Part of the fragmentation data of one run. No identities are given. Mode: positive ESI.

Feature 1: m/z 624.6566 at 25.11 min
strong (>30%): 606.7502
weak (<5%): 588.7709 607.6648

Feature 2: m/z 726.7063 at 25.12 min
strong (>30%): 707.7495 708.7213 726.6998
medium (5-30%): 668.7085 690.7516 709.7062
weak (<5%): 431.4127 459.3709 663.7962 664.8668 665.9041 666.7317 669.6429 670.6496 679.7405 680.8004 681.8275 682.8260 689.7380 691.7360 694.7842 698.7048

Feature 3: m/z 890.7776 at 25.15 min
strong (>30%): 597.5668 872.8499 873.7853
medium (5-30%): 259.1612 573.5987 593.5198 594.5363 595.5451 596.5458 598.5596 599.5920 612.2731 749.7761 762.7893 855.1741 855.8702
weak (<5%): 260.2151 337.3337 338.2597 592.5812 611.4485 846.9547

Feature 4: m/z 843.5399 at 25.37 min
strong (>30%): 565.2718
medium (5-30%): 503.2756 825.7979
weak (<5%): 565.8849 577.4579 807.7037 824.8628

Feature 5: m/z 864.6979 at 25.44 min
strong (>30%): 598.5769 599.5912 846.9139 847.7653
medium (5-30%): 544.4895 545.5036 566.5235 567.5104 568.5121 569.5188 596.5494 597.5497 828.8476 829.7975 832.9337 846.0602
weak (<5%): 543.5203 565.4757 593.5297 600.5528 601.6232 607.6706

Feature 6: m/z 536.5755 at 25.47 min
strong (>30%): 535.5995 536.5741
weak (<5%): 536.2521 536.2897 536.3263 536.3643 536.4028 536.4398 536.7031 536.7394 536.7780 536.8132

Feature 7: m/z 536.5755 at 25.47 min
strong (>30%): 518.5142

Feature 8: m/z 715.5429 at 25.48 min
strong (>30%): 696.7605 697.7362
medium (5-30%): 187.1221 227.0709 529.4883 541.5188 591.5812 633.5374 678.7883 679.7297
weak (<5%): 225.1169 393.3246 395.3715 509.3730 523.3478 537.4313 565.5005 577.4265 579.5073 605.5396 619.5700 659.6002

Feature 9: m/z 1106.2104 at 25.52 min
strong (>30%): 552.6064 553.6097 554.6130
weak (<5%): 296.3302 297.3334 535.5954

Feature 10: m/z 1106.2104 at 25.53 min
strong (>30%): 552.7805 553.7146 554.6660

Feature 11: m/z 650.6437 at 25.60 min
strong (>30%): 295.2990 323.3304 340.3567 650.6371
medium (5-30%): 266.2840 284.2945 322.3463 632.6323
weak (<5%): 95.0852 97.1007 109.1009 123.1165 264.2681 267.2679 282.2786 298.2736 300.2891 351.3616 356.3884 366.3691 384.3828 408.3834

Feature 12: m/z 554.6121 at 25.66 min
strong (>30%): 554.6134
medium (5-30%): 296.3307 297.3341 298.3373 535.6000 536.6038
weak (<5%): 283.3185 300.3257 301.3286

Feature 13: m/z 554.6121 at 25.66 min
strong (>30%): 535.8690
medium (5-30%): 536.8280

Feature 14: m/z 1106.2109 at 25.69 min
strong (>30%): 552.6064 553.6097 554.6129
weak (<5%): 296.3298 297.3348 535.6000

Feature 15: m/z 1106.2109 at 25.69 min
strong (>30%): 552.7487 553.6907 554.6628

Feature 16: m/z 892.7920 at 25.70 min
strong (>30%): 597.6031 875.8664
medium (5-30%): 594.5800 595.6117 596.6060 598.5841 599.6156 857.8733 874.8829
weak (<5%): 335.3245 337.3710 593.5177 600.6244 601.6144 765.7740 805.7438 857.0223

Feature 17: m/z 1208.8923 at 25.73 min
strong (>30%): 124.9048 313.1819 585.3535 684.6163 717.3351 1111.9919 1190.9419
medium (5-30%): 121.9053 138.8454 186.1210 322.8509 362.0228 532.8152

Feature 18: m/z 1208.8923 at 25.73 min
strong (>30%): 835.8242 1191.0635
medium (5-30%): 664.5621 930.4641 1151.0016 1173.0845 1176.6906 1190.3989 1192.1644
weak (<5%): 680.5574 714.7544 781.0526 791.9419 853.9362 896.9065 938.7507 942.8810 966.9070 1132.7084 1140.8141 1180.5071 1181.4639

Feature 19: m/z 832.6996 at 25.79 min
strong (>30%): 814.9233
medium (5-30%): 397.4443 796.8049 815.8715
weak (<5%): 242.1845 272.2209 383.3882 401.2960 550.5228 565.0156 566.5394 575.6098 576.6108 578.6775 624.5671 764.6655 772.8450 788.7933 797.7879 800.5202 804.8085 814.2895

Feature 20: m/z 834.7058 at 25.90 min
strong (>30%): 816.8756
weak (<5%): 547.6393 568.4944 788.9644 798.8410 802.9595 806.6962 817.6860

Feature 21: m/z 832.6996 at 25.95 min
strong (>30%): 184.0732 242.2475 296.3303 312.3278 553.2767 554.2810 814.8102
medium (5-30%): 109.1009 116.0239 196.7991 278.2809 405.0234 417.3829 494.7546 621.6608 671.6849 800.7979

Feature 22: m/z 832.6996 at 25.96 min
strong (>30%): 814.8765
medium (5-30%): 800.9266 815.7255
weak (<5%): 272.2678 397.4738 401.3858 548.6216 553.4565 554.4589 556.4942 565.6995 566.6020 576.6110 693.6282 773.0165 786.9047 788.9324 796.9700 797.8868 799.9656 804.8684 805.7111

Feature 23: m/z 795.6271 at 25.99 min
strong (>30%): 197.0241 763.7318 777.7165
medium (5-30%): 543.5217 585.6088 597.6063 599.6396 611.6569 617.5576 645.6696 671.6506 699.7443 713.6431 735.6288 739.5927 759.8542 764.7275 767.7398
weak (<5%): 529.5232 549.4657 577.6299 778.6045

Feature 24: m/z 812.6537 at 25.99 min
strong (>30%): 535.2997
medium (5-30%): 534.3585
weak (<5%): 535.9596 794.7499

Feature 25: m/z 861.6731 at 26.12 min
strong (>30%): 843.9005
medium (5-30%): 355.3141 595.6025 811.7668 825.8759 829.8129 842.9404
weak (<5%): 197.0260 577.4925 583.5686 677.7982 737.6910 747.8187 779.8315 791.7878 797.7828 801.8596 803.8698 815.7551 817.9238 833.8530 844.8046

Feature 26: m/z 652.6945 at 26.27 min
strong (>30%): 396.4314 410.4424 424.4826 634.7675
medium (5-30%): 295.2818 296.3098 298.2995 323.3651 324.3616 325.3570 328.3690 356.4223 438.4817 635.8521
weak (<5%): 620.6035

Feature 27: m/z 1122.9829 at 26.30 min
strong (>30%): 1105.0010
medium (5-30%): 844.7626 1087.1633 1094.9977 1106.0524
weak (<5%): 526.4168 562.8198 646.7568 662.7025 666.6296 675.2795 694.7488 738.7342 812.9110 839.2957 848.9363 856.9099 955.1375 1077.1039 1085.1334 1087.9648 1091.0695

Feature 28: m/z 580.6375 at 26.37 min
strong (>30%): 562.8766
medium (5-30%): 268.3810 296.4031 324.4868 352.5175 563.8584

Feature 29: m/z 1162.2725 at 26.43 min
strong (>30%): 580.6381 581.6412 582.6442
weak (<5%): 268.2992 296.3303 563.6301

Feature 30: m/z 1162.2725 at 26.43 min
strong (>30%): 580.7922 581.7565 582.7101
weak (<5%): 583.4841

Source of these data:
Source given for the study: soil microbial community
Mass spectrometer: LTQ Orbitrap Velos Pro
Study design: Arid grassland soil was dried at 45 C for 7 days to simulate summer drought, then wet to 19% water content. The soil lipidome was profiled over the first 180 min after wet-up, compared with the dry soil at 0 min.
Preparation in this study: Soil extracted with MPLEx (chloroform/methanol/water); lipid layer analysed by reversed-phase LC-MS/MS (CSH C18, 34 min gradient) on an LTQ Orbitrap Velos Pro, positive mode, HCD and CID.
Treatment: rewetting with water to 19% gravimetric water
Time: 10 min after wet-up
Material: arid grassland soil
Method: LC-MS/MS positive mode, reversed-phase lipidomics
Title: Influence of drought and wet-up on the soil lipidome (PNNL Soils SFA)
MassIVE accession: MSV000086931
